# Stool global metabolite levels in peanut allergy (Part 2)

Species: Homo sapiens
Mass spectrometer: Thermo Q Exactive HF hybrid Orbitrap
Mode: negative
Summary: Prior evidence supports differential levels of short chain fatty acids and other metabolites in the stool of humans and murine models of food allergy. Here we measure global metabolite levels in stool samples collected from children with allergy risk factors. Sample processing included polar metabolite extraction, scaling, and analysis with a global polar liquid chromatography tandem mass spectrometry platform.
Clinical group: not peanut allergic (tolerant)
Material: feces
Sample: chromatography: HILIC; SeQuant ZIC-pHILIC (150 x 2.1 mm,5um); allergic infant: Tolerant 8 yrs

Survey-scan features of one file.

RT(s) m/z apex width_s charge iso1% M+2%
560 272.0775 1.2e5 15 - - -
560 113.0235 8.6e4 55 - - -
560 178.0716 6.8e4 20 - - -
560 271.0937 5.6e4 16 - - -
560 542.1730 5.3e4 19 - - -
560 147.0295 4.7e4 14 - - -
560 155.0400 4.4e4 10 - - -
561 115.0756 1.1e5 28 - - -
561 197.0565 6.5e4 18 - - -
561 96.9689 4.9e4 18 - - -
561 171.0769 4.1e4 43 - - -
563 171.0406 8.3e4 15 - - -
563 201.1241 7.7e4 18 - - -
564 143.0344 1.2e5 31 - - -
564 121.0287 1.2e5 34 - - -
564 200.0560 8.1e4 28 - - -
564 176.0559 5.0e4 17 - - -
564 80.0107 4.9e4 10 - - -
564 283.0687 4.8e4 11 - - -
564 92.0206 4.6e4 43 - - -
565 120.0691 2.4e5 15 - - -
565 314.0729 1.5e5 22 - - -
565 215.0921 1.1e5 37 - - -
565 144.1025 6.2e4 13 - - -
565 128.0346 6.2e4 29 - - -
565 503.1620 4.8e4 18 - - -
565 186.0767 4.3e4 18 - - -
567 246.0441 1.7e5 15 1 14 -
567 167.0127 1.6e5 14 - - -
567 311.1361 6.4e4 15 - - -
567 131.0342 6.3e4 19 - - -
567 172.0722 4.1e4 17 - - -
567 122.0849 3.9e4 17 - - -
568 386.0938 1.6e5 41 1 12 -
568 203.0920 1.3e5 12 - - -
568 140.0711 8.5e4 19 - - -
568 176.0561 4.2e4 9 - - -
570 346.1619 1.9e5 22 1 15 -
570 158.0818 8.6e4 37 - - -
570 229.1191 7.5e4 15 - - -
570 91.0389 6.5e4 18 - - -
570 207.0330 4.9e4 14 - - -
572 187.1085 2.0e5 14 - - -
572 216.0333 1.3e5 18 - - -
572 154.0140 1.2e5 24 - - -
572 138.0225 6.5e4 15 - - -
572 329.1103 6.2e4 18 - - -
572 301.1042 5.1e4 24 - - -
573 160.0610 1.7e5 12 - - -
573 156.0773 1.7e5 15 - - -
573 373.1728 1.6e5 23 1 15 -
573 257.0780 9.7e4 15 - - -
573 95.9792 6.5e4 41 - - -
573 272.0887 6.4e4 24 - - -
573 218.0666 5.3e4 16 - - -
573 135.0445 4.9e4 39 - - -
573 159.0406 4.8e4 18 - - -
573 172.5768 4.7e4 18 - - -
573 175.0246 4.4e4 16 - - -
573 427.0700 3.9e4 18 - - -
575 202.0482 2.0e5 15 1 9 -
575 316.1149 1.9e5 15 1 13 -
575 217.1190 9.9e4 15 - - -
575 131.0343 6.9e4 19 - - -
575 308.0997 5.1e4 15 - - -
575 96.9764 4.3e4 16 - - -
576 101.0234 1.5e5 64 - - -
576 175.0185 1.4e5 7 - - -
576 223.0722 1.2e5 13 1 11 -
576 175.1018 8.2e4 9 - - -
576 180.0221 8.0e4 12 - - -
576 111.0191 6.0e4 32 - - -
576 128.0710 5.1e4 9 - - -
576 123.9013 4.5e4 18 - - -
576 273.1205 4.4e4 19 - - -
576 184.0610 4.2e4 35 - - -
578 288.0661 2.7e5 19 1 9 -
578 246.1093 1.8e5 22 1 10 -
578 395.1198 9.4e4 17 - - -
578 256.0939 7.5e4 42 - - -
578 197.0363 7.1e4 14 - - -
578 186.0823 4.9e4 22 - - -
578 241.0938 4.3e4 20 - - -
579 209.0452 1.1e5 13 - - -
579 303.1197 7.6e4 37 - - -
579 315.2036 7.1e4 31 - - -
579 180.1106 5.5e4 16 - - -
579 257.1141 4.7e4 16 - - -
579 217.1076 4.6e4 14 - - -
579 278.1242 4.2e4 19 - - -
579 120.0691 4.1e4 10 - - -
581 88.0029 1.2e5 12 - - -
581 175.0192 1.1e5 14 - - -
581 258.0618 9.2e4 13 - - -
581 115.0392 7.3e4 25 - - -
581 91.0389 5.2e4 12 - - -
581 129.0550 4.6e4 20 - - -
581 180.0231 4.6e4 14 - - -
582 224.0673 1.3e5 15 - - -
582 242.1144 1.2e5 17 - - -
582 332.1464 1.0e5 20 - - -
582 212.0561 9.2e4 20 - - -
582 113.0235 9.0e4 25 - - -
582 144.0660 5.8e4 18 - - -
582 203.0668 5.3e4 20 - - -
582 292.1665 5.0e4 14 - - -
582 239.1036 4.4e4 16 - - -
582 339.1303 4.0e4 14 - - -
582 396.1511 3.9e4 19 - - -
583 293.0878 2.0e5 99 - - -
583 86.0362 8.1e4 13 - - -
583 214.0717 7.6e4 12 - - -
583 274.0933 7.2e4 12 - - -
583 238.0720 6.8e4 26 - - -
583 335.0495 6.5e4 11 - - -
583 223.0823 5.8e4 16 - - -
583 252.0511 4.5e4 14 - - -
585 401.1676 5.9e4 58 - - -
586 315.1198 1.1e5 14 - - -
586 286.1885 1.0e5 21 - - -
586 196.0724 8.0e4 15 - - -
586 119.0341 4.8e4 19 - - -
587 364.1251 5.3e4 20 - - -
587 245.0666 5.2e4 31 - - -
587 233.1028 4.8e4 29 - - -
587 271.1299 4.6e4 20 - - -
587 117.0185 4.0e4 34 - - -
589 236.0774 2.5e5 13 1 8 -
589 316.1512 1.8e5 35 - - -
589 243.0984 7.9e4 20 - - -
589 95.9791 6.2e4 13 - - -
589 303.1308 4.3e4 56 - - -
589 388.1102 4.0e4 16 - - -
590 283.0782 2.3e5 16 - - -
590 171.0658 1.2e5 23 - - -
590 232.0283 4.3e4 25 - - -
590 195.0505 4.1e4 14 - - -
592 221.0452 5.3e4 14 - - -
592 94.9965 4.0e4 52 - - -
593 158.0454 2.7e5 12 - - -
593 207.0506 1.8e5 19 - - -
593 220.0824 7.2e4 23 - - -
593 231.1349 6.6e4 16 - - -
593 386.1303 6.1e4 14 - - -
595 115.0756 1.1e5 28 - - -
595 185.0451 6.4e4 15 - - -
595 373.2093 6.3e4 23 - - -
595 387.2248 4.4e4 29 - - -
595 159.0293 4.2e4 14 - - -
596 245.0431 2.5e5 14 - - -
596 149.0449 2.4e5 16 - - -
596 246.0982 1.1e5 27 - - -
596 325.1140 1.1e5 60 - - -
596 144.1023 8.4e4 12 - - -
596 258.0982 6.7e4 15 - - -
596 429.1256 4.2e4 18 - - -
596 258.0255 3.9e4 21 - - -
598 174.0767 1.9e5 14 - - -
598 206.1030 1.8e5 12 - - -
598 292.1038 1.4e5 22 - - -
598 128.0710 1.3e5 18 - - -
598 277.0865 9.3e4 15 1 25 -
598 193.0713 8.5e4 21 - - -
598 201.0766 7.1e4 14 - - -
598 203.0921 5.4e4 14 - - -
598 259.1188 5.2e4 15 - - -
598 111.0191 4.3e4 19 - - -
599 224.0562 2.3e5 12 1 12 -
599 163.0243 7.3e4 27 - - -
599 144.0659 4.9e4 15 - - -
599 213.0314 4.9e4 18 - - -
599 103.9980 4.1e4 28 - - -
599 228.0876 4.0e4 14 - - -
599 123.0445 4.0e4 13 - - -
601 160.0609 1.2e5 12 - - -
603 202.0829 1.5e5 16 - - -
603 203.0558 1.4e5 16 - - -
603 267.0721 1.0e5 26 - - -
603 201.0403 1.0e5 12 - - -
603 87.0078 7.7e4 12 - - -
603 123.9013 7.4e4 19 - - -
603 326.0994 7.1e4 14 - - -
603 242.0516 6.6e4 15 - - -
603 258.1096 6.5e4 15 - - -
603 188.0923 5.8e4 13 - - -
603 95.9791 5.5e4 14 - - -
603 309.0828 5.4e4 20 - - -
603 229.1305 5.3e4 17 - - -
603 260.1140 4.9e4 19 - - -
603 304.1019 4.7e4 17 - - -
603 367.1055 4.0e4 15 - - -
603 372.2249 3.9e4 24 - - -
604 289.1404 9.7e4 43 1 22 -
604 359.1573 8.3e4 29 - - -
604 503.1622 7.8e4 13 - - -
604 91.0389 6.2e4 41 - - -
604 272.1731 4.1e4 13 - - -
605 96.9763 4.6e4 21 - - -
607 232.0936 1.6e5 45 - - -
607 273.1093 1.2e5 19 1 13 -
607 256.0593 1.1e5 13 - - -
607 297.1203 1.1e5 13 1 15 -
607 136.8910 7.8e4 10 - - -
607 325.1030 5.1e4 28 - - -
607 258.0563 4.1e4 10 - - -
608 217.0295 2.6e5 13 1 7 -
608 288.0726 2.0e5 19 - - -
608 302.1357 1.1e5 63 - - -
608 135.0445 8.3e4 17 - - -
608 241.1079 8.1e4 14 - - -
608 274.0571 6.2e4 16 - - -
608 154.0140 4.4e4 17 - - -
610 129.0185 2.5e5 7 - - -
610 184.0722 8.6e4 17 - - -
610 205.0349 7.4e4 14 - - -
610 103.9980 4.3e4 13 - - -
611 258.0619 1.1e5 16 - - -
611 171.0659 6.3e4 10 - - -
611 215.0922 5.6e4 25 - - -
611 289.0696 4.1e4 13 - - -
612 233.0664 1.7e5 76 1 12 -
612 96.9857 9.3e4 14 - - -
612 189.0398 7.9e4 16 - - -
612 345.2143 7.4e4 27 - - -
612 132.8670 7.3e4 16 - - -
612 361.0905 7.3e4 20 - - -
612 134.8642 4.5e4 9 - - -
612 272.0776 4.3e4 21 - - -
612 263.0707 4.1e4 23 - - -
612 289.0385 4.1e4 15 - - -
614 317.0643 9.3e4 20 - - -
614 295.1035 8.2e4 35 - - -
614 111.0191 6.7e4 23 - - -
614 245.0971 5.0e4 19 - - -
614 117.0185 4.9e4 17 - - -
614 331.0799 4.9e4 15 - - -
614 129.0549 4.7e4 49 - - -
614 319.0613 4.0e4 17 - - -
615 235.0457 2.9e5 13 1 8 -
615 259.0934 6.7e4 14 - - -
615 161.0562 4.9e4 20 - - -
615 227.0326 4.5e4 20 - - -
615 144.0660 4.1e4 21 - - -
615 98.9478 3.9e4 12 - - -
617 231.0983 2.2e5 14 1 9 -
617 214.0717 1.5e5 26 - - -
617 244.1665 1.1e5 14 - - -
617 151.0394 1.1e5 162 - - -
617 242.0668 1.0e5 17 - - -
617 321.0827 7.0e4 28 - - -
617 327.0875 6.6e4 16 - - -
617 252.0638 6.4e4 10 - - -
617 273.1205 5.4e4 20 - - -
617 173.9957 4.7e4 12 - - -
617 258.0748 4.5e4 18 - - -
617 154.9979 4.3e4 35 - - -
617 229.0021 4.2e4 17 - - -
618 201.1240 2.1e5 16 1 10 -
618 198.0880 7.9e4 16 - - -
618 143.0819 6.5e4 21 - - -
618 345.0802 5.4e4 52 - - -
618 132.8673 5.3e4 19 - - -
618 212.0560 5.0e4 20 - - -
618 148.0608 4.9e4 12 - - -
618 154.9980 4.1e4 20 - - -
618 310.0811 4.1e4 11 - - -
620 122.0716 9.2e4 10 - - -
620 96.9859 6.6e4 17 - - -
620 143.0821 6.4e4 16 - - -
620 138.0477 6.2e4 16 - - -
620 143.0707 4.7e4 45 - - -
620 128.0345 4.4e4 34 - - -
621 313.1406 2.5e5 14 1 14 -
621 94.0288 2.0e5 20 - - -
621 166.0615 1.7e5 12 - - -
621 332.1461 7.7e4 30 - - -
621 95.9791 6.6e4 32 - - -
621 354.1417 5.1e4 14 - - -
621 92.0205 4.9e4 58 - - -
622 129.0187 1.5e5 11 - - -
622 281.0877 1.5e5 102 - - -
622 171.1386 7.8e4 143 - - -
622 288.1201 6.7e4 25 1 20 -
622 169.0249 6.2e4 11 - - -
622 257.0779 5.1e4 22 - - -
622 94.0337 4.8e4 12 - - -
622 169.0502 4.6e4 13 - - -
622 247.0822 4.3e4 29 - - -
622 181.0503 4.3e4 16 - - -
622 119.0340 4.0e4 29 - - -
622 234.0615 3.9e4 32 - - -
624 241.1305 2.9e5 15 1 11 -
624 187.1084 1.9e5 14 - - -
624 382.0600 1.4e5 20 1 21 -
624 377.0854 8.3e4 25 - - -
624 246.0617 7.6e4 25 - - -
625 232.0824 1.4e5 45 1 12 -
625 186.4964 6.6e4 16 - - -
625 273.0617 5.6e4 20 - - -
625 122.0528 4.7e4 10 - - -
625 325.1031 3.9e4 30 - - -
627 123.9012 9.2e4 33 - - -
627 197.0451 4.5e4 19 - - -
628 146.0452 1.3e5 14 - - -
629 175.0719 2.1e5 17 - - -
629 174.0767 2.1e5 13 1 8 -
629 196.0247 1.5e5 15 1 9 -
629 408.0969 1.0e5 15 1 16 -
629 181.0714 1.0e5 19 - - -
629 260.0777 7.0e4 19 - - -
629 191.0192 6.6e4 16 - - -
629 209.0452 5.6e4 16 - - -
631 237.0436 1.6e5 13 - - -
631 191.0668 8.1e4 22 - - -
631 287.0773 7.3e4 22 - - -
631 492.1835 6.6e4 15 - - -
631 111.0190 6.3e4 26 - - -
631 96.9763 4.3e4 16 - - -
631 245.0777 4.2e4 16 - - -
632 115.0028 2.0e5 16 - - -
632 132.0659 1.1e5 27 - - -
632 318.1305 8.2e4 33 1 19 -
632 87.0077 8.1e4 74 - - -
632 285.1093 4.6e4 16 - - -
632 272.0625 4.4e4 20 - - -
633 115.0755 1.1e5 39 - - -
633 340.1511 1.1e5 19 1 16 -
633 115.0392 4.5e4 38 - - -
635 159.0657 2.8e5 16 1 5 -
635 387.2249 6.0e4 29 - - -
635 91.0388 5.9e4 16 - - -
635 256.0939 4.0e4 20 - - -
636 154.0268 7.9e4 12 - - -
636 455.6542 4.0e4 22 2 47 -
636 94.9961 3.9e4 28 - - -
636 233.1028 3.9e4 20 - - -
637 205.0349 8.7e4 16 - - -
637 217.0715 8.3e4 16 - - -
637 362.1568 8.2e4 17 - - -
637 74.9896 4.4e4 40 - - -
639 386.0939 1.5e5 36 1 18 -
639 304.1036 5.0e4 19 - - -
639 563.2205 4.5e4 13 - - -
640 95.9792 5.4e4 15 - - -
640 103.9980 4.9e4 29 - - -
640 174.0404 4.5e4 17 - - -
640 128.0345 4.1e4 21 - - -
641 222.0978 7.6e4 36 - - -
641 211.0831 6.3e4 19 - - -
643 123.4966 2.6e5 13 - - -
643 252.0624 1.9e5 15 1 12 -
643 257.1143 1.7e5 17 - - -
643 339.0931 1.6e5 72 1 14 -
643 186.0517 8.4e4 15 - - -
643 182.0565 6.1e4 10 - - -
643 125.5267 4.9e4 14 - - -
643 131.0456 4.3e4 15 - - -
644 201.0400 1.8e5 11 - - -
644 238.0716 6.4e4 17 - - -
644 248.0022 4.1e4 14 - - -
645 262.0931 8.9e4 21 - - -
645 115.0391 5.4e4 27 - - -
645 230.0126 4.6e4 14 - - -
645 358.0551 4.2e4 20 - - -
647 343.0603 1.8e5 19 1 15 -
647 213.0764 1.5e5 16 - - -
647 139.0506 6.0e4 15 - - -
647 96.9764 6.0e4 29 - - -
647 144.0150 4.1e4 16 - - -
648 215.0324 2.7e5 17 - - -
648 220.0822 2.4e5 16 1 9 -
648 275.1248 2.2e5 17 1 12 -
648 209.0662 2.0e5 16 1 11 -
648 160.0609 1.5e5 20 - - -
648 175.0243 8.1e4 14 - - -
648 272.1727 7.7e4 18 - - -
648 163.0607 6.5e4 23 - - -
648 91.0388 6.2e4 7 - - -
648 289.0385 6.0e4 13 - - -
648 314.0729 5.6e4 44 - - -
648 178.0716 5.3e4 15 - - -
648 89.0384 5.3e4 19 - - -
648 275.0884 4.5e4 19 - - -
648 117.0184 4.4e4 37 - - -
650 139.9838 1.7e5 7 - - -
650 85.0285 5.6e4 14 - - -
650 125.0236 4.2e4 17 - - -
650 366.1086 4.1e4 20 - - -
651 224.0561 2.3e5 20 - - -
651 144.0659 1.9e5 19 - - -
651 123.4967 1.3e5 5 - - -
651 217.0294 7.2e4 20 - - -
651 201.0071 7.1e4 13 - - -
651 205.0712 6.4e4 19 - - -
651 155.0091 5.1e4 13 - - -
651 265.0562 4.4e4 16 - - -
651 191.0191 4.2e4 14 - - -
653 244.1665 2.3e5 16 1 14 -
653 367.1050 1.4e5 38 1 19 -
653 206.0665 1.3e5 16 - - -
